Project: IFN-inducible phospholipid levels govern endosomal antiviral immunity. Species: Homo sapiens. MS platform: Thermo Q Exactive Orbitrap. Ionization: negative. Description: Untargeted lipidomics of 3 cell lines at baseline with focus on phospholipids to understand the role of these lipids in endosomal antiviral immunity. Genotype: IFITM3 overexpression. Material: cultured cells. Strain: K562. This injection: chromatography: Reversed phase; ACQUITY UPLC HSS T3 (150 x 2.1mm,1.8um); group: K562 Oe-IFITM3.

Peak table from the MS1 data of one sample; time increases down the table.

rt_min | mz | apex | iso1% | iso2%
9.35 | 349.237 | 2.7e4 | 21 | -
9.35 | 431.241 | 8.6e3 | - | -
9.35 | 213.866 | 6.1e3 | - | -
9.35 | 205.598 | 5.6e3 | - | -
9.35 | 311.151 | 5.0e3 | - | -
9.35 | 804.616 | 4.8e3 | - | -
9.35 | 353.201 | 4.5e3 | - | -
9.37 | 521.268 | 1.8e4 | - | -
9.37 | 538.166 | 6.1e3 | - | -
9.37 | 727.613 | 6.0e3 | - | -
9.37 | 295.139 | 5.3e3 | - | -
9.37 | 521.329 | 5.2e3 | - | -
9.37 | 168.103 | 5.0e3 | - | -
9.37 | 195.103 | 4.5e3 | - | -
9.37 | 422.082 | 4.4e3 | - | -
9.38 | 268.069 | 7.6e3 | - | -
9.38 | 397.170 | 6.5e3 | - | -
9.38 | 285.208 | 5.6e3 | - | -
9.38 | 212.850 | 4.8e3 | - | -
9.38 | 508.230 | 4.7e3 | - | -
9.38 | 474.339 | 4.1e3 | - | -
9.39 | 656.193 | 8.4e3 | - | -
9.39 | 313.240 | 5.7e3 | - | -
9.39 | 296.224 | 5.5e3 | - | -
9.39 | 437.109 | 5.4e3 | - | -
9.40 | 1479.989 | 1.2e4 | - | -
9.40 | 236.097 | 5.0e3 | - | -
9.40 | 178.966 | 4.6e3 | - | -
9.40 | 256.201 | 4.2e3 | - | -
9.41 | 536.168 | 2.5e4 | - | -
9.41 | 833.614 | 9.1e3 | - | -
9.41 | 536.304 | 8.5e3 | - | -
9.41 | 174.861 | 6.8e3 | - | -
9.41 | 209.823 | 5.6e3 | - | -
9.41 | 215.129 | 5.4e3 | - | -
9.42 | 315.183 | 4.2e3 | - | -
9.42 | 238.949 | 4.0e3 | - | -
9.43 | 551.340 | 7.8e3 | - | -
9.43 | 492.323 | 5.2e3 | - | -
9.43 | 189.017 | 4.3e3 | - | -
9.45 | 559.362 | 1.3e4 | - | -
9.45 | 506.150 | 7.5e3 | - | -
9.45 | 311.136 | 5.9e3 | - | -
9.45 | 220.955 | 5.8e3 | - | -
9.45 | 237.150 | 5.4e3 | - | -
9.45 | 270.976 | 4.9e3 | - | -
9.45 | 660.368 | 4.8e3 | - | -
9.45 | 167.071 | 4.6e3 | - | -
9.45 | 160.979 | 4.0e3 | - | -
9.46 | 269.177 | 6.0e3 | - | -
9.46 | 437.109 | 5.5e3 | - | -
9.46 | 279.164 | 5.4e3 | - | -
9.47 | 223.083 | 5.7e3 | - | -
9.47 | 522.325 | 5.5e3 | - | -
9.47 | 197.093 | 5.5e3 | - | -
9.47 | 207.139 | 4.8e3 | - | -
9.47 | 412.122 | 3.9e3 | - | -
9.49 | 369.303 | 6.8e3 | - | -
9.49 | 521.329 | 6.8e3 | - | -
9.49 | 476.327 | 6.5e3 | - | -
9.49 | 156.990 | 6.4e3 | - | -
9.49 | 201.113 | 5.3e3 | - | -
9.49 | 186.158 | 5.0e3 | - | -
9.49 | 169.098 | 5.0e3 | - | -
9.49 | 192.103 | 4.6e3 | - | -
9.49 | 243.161 | 4.5e3 | - | -
9.50 | 311.151 | 5.4e3 | - | -
9.50 | 802.563 | 5.2e3 | - | -
9.50 | 283.249 | 4.7e3 | - | -
9.50 | 325.152 | 5.8e3 | - | -
9.50 | 211.063 | 4.3e3 | - | -
9.50 | 342.200 | 4.2e3 | - | -
9.53 | 353.202 | 6.0e3 | - | -
9.54 | 537.169 | 9.7e3 | - | -
9.54 | 524.096 | 4.9e3 | - | -
9.54 | 1380.997 | 4.8e3 | - | -
9.55 | 425.183 | 5.4e3 | - | -
9.55 | 213.114 | 5.4e3 | - | -
9.55 | 189.017 | 4.7e3 | - | -
9.56 | 507.381 | 8.0e3 | - | -
9.56 | 533.194 | 5.2e3 | - | -
9.56 | 520.179 | 4.8e3 | - | -
9.57 | 281.214 | 6.7e3 | - | -
9.57 | 844.611 | 5.5e3 | - | -
9.57 | 358.996 | 4.5e3 | - | -
9.57 | 153.092 | 4.2e3 | - | -
9.59 | 182.950 | 8.3e3 | - | -
9.59 | 258.902 | 5.8e3 | - | -
9.59 | 684.318 | 5.6e3 | - | -
9.59 | 499.366 | 5.3e3 | - | -
9.59 | 593.162 | 4.0e3 | - | -
9.59 | 814.561 | 3.9e3 | - | -
9.60 | 745.561 | 5.5e3 | - | -
9.60 | 517.217 | 5.0e3 | - | -
9.60 | 684.428 | 4.3e3 | - | -
9.61 | 395.268 | 1.7e4 | - | -
9.61 | 616.322 | 5.3e3 | - | -
9.61 | 236.097 | 4.8e3 | - | -
9.63 | 455.252 | 1.1e4 | - | -
9.63 | 573.378 | 8.5e3 | - | -
9.63 | 465.129 | 6.7e3 | - | -
9.63 | 481.126 | 5.9e3 | - | -
9.63 | 160.979 | 4.8e3 | - | -
9.63 | 465.104 | 4.6e3 | - | -
9.63 | 182.861 | 4.1e3 | - | -
9.64 | 209.119 | 4.8e3 | - | -
9.64 | 195.103 | 4.5e3 | - | -
9.64 | 192.103 | 4.3e3 | - | -
9.65 | 669.461 | 5.2e3 | - | -
9.65 | 201.848 | 4.8e3 | - | -
9.65 | 325.169 | 4.7e3 | - | -
9.65 | 158.082 | 4.2e3 | - | -
9.65 | 223.029 | 4.2e3 | - | -
9.66 | 291.009 | 6.7e3 | - | -
9.66 | 847.629 | 5.5e3 | - | -
9.66 | 596.135 | 5.2e3 | - | -
9.66 | 819.599 | 4.7e3 | - | -
9.66 | 474.339 | 4.4e3 | - | -
9.67 | 303.234 | 7.4e3 | - | -
9.67 | 646.296 | 4.6e3 | - | -
9.68 | 723.500 | 6.2e3 | - | -
9.68 | 451.311 | 5.9e3 | - | -
9.68 | 370.952 | 5.8e3 | - | -
9.68 | 157.872 | 4.7e3 | - | -
9.70 | 239.068 | 7.0e3 | - | -
9.70 | 201.026 | 6.0e3 | - | -
9.70 | 243.910 | 4.7e3 | - | -
9.70 | 223.083 | 4.5e3 | - | -
9.70 | 779.579 | 4.2e3 | - | -
9.71 | 846.626 | 1.1e4 | - | -
9.71 | 206.007 | 5.5e3 | - | -
9.71 | 311.224 | 4.8e3 | - | -
9.71 | 211.063 | 4.7e3 | - | -
9.72 | 307.265 | 2.9e4 | 20 | -
9.72 | 493.366 | 8.6e3 | - | -
9.72 | 844.611 | 6.5e3 | - | -
9.72 | 522.325 | 6.3e3 | - | -
9.72 | 699.500 | 5.9e3 | - | -
9.72 | 269.177 | 5.4e3 | - | -
9.72 | 217.854 | 5.1e3 | - | -
9.72 | 162.939 | 4.9e3 | - | -
9.72 | 166.087 | 4.6e3 | - | -
9.72 | 243.161 | 4.5e3 | - | -
9.74 | 409.147 | 4.4e3 | - | -
9.75 | 369.175 | 6.1e3 | - | -
9.75 | 437.110 | 5.8e3 | - | -
9.75 | 223.134 | 5.6e3 | - | -
9.75 | 211.109 | 4.1e3 | - | -
9.76 | 466.262 | 1.2e4 | - | -
9.76 | 517.218 | 5.8e3 | - | -
9.76 | 220.873 | 3.8e3 | - | -
9.77 | 239.129 | 6.0e3 | - | -
9.77 | 375.277 | 5.6e3 | - | -
9.79 | 787.536 | 1.4e4 | - | -
9.79 | 508.229 | 6.9e3 | - | -
9.79 | 483.329 | 5.0e3 | - | -
9.79 | 192.929 | 4.7e3 | - | -
9.79 | 467.307 | 4.3e3 | - | -
9.79 | 181.098 | 4.0e3 | - | -
9.80 | 420.325 | 7.3e3 | - | -
9.80 | 235.954 | 6.3e3 | - | -
9.80 | 163.087 | 5.2e3 | - | -
9.80 | 150.889 | 5.0e3 | - | -
9.80 | 385.173 | 4.2e3 | - | -
9.82 | 421.301 | 7.0e3 | - | -
9.82 | 651.342 | 6.6e3 | - | -
9.82 | 229.145 | 5.1e3 | - | -
9.82 | 215.129 | 4.9e3 | - | -
9.83 | 380.274 | 5.0e3 | - | -
9.83 | 156.990 | 4.3e3 | - | -
9.84 | 178.880 | 1.5e4 | - | -
9.84 | 637.420 | 6.0e3 | - | -
9.86 | 725.515 | 6.8e3 | - | -
9.86 | 774.532 | 5.6e3 | - | -
9.86 | 353.201 | 5.1e3 | - | -
9.86 | 255.161 | 4.4e3 | - | -
9.87 | 195.139 | 4.4e3 | - | -
9.87 | 806.630 | 4.4e3 | - | -
9.87 | 236.978 | 4.1e3 | - | -
9.87 | 227.196 | 3.9e3 | - | -
9.88 | 537.324 | 2.7e4 | - | -
9.88 | 551.340 | 1.6e4 | 42 | -
9.88 | 535.345 | 1.5e4 | - | -
9.88 | 575.352 | 1.5e4 | - | -
9.88 | 492.321 | 6.9e3 | - | -
9.88 | 365.269 | 5.4e3 | - | -
9.88 | 227.042 | 4.8e3 | - | -
9.88 | 494.362 | 4.7e3 | - | -
9.88 | 160.072 | 4.5e3 | - | -
9.90 | 874.713 | 8.3e3 | - | -
9.90 | 253.182 | 6.9e3 | - | -
9.90 | 691.540 | 6.0e3 | - | -
9.90 | 168.103 | 5.2e3 | - | -
9.90 | 583.301 | 5.0e3 | - | -
9.90 | 489.346 | 4.7e3 | - | -
9.91 | 812.548 | 1.5e4 | - | -
9.91 | 157.900 | 1.0e4 | - | -
9.91 | 289.947 | 8.2e3 | - | -
9.91 | 235.135 | 6.3e3 | - | -
9.91 | 588.513 | 5.8e3 | - | -
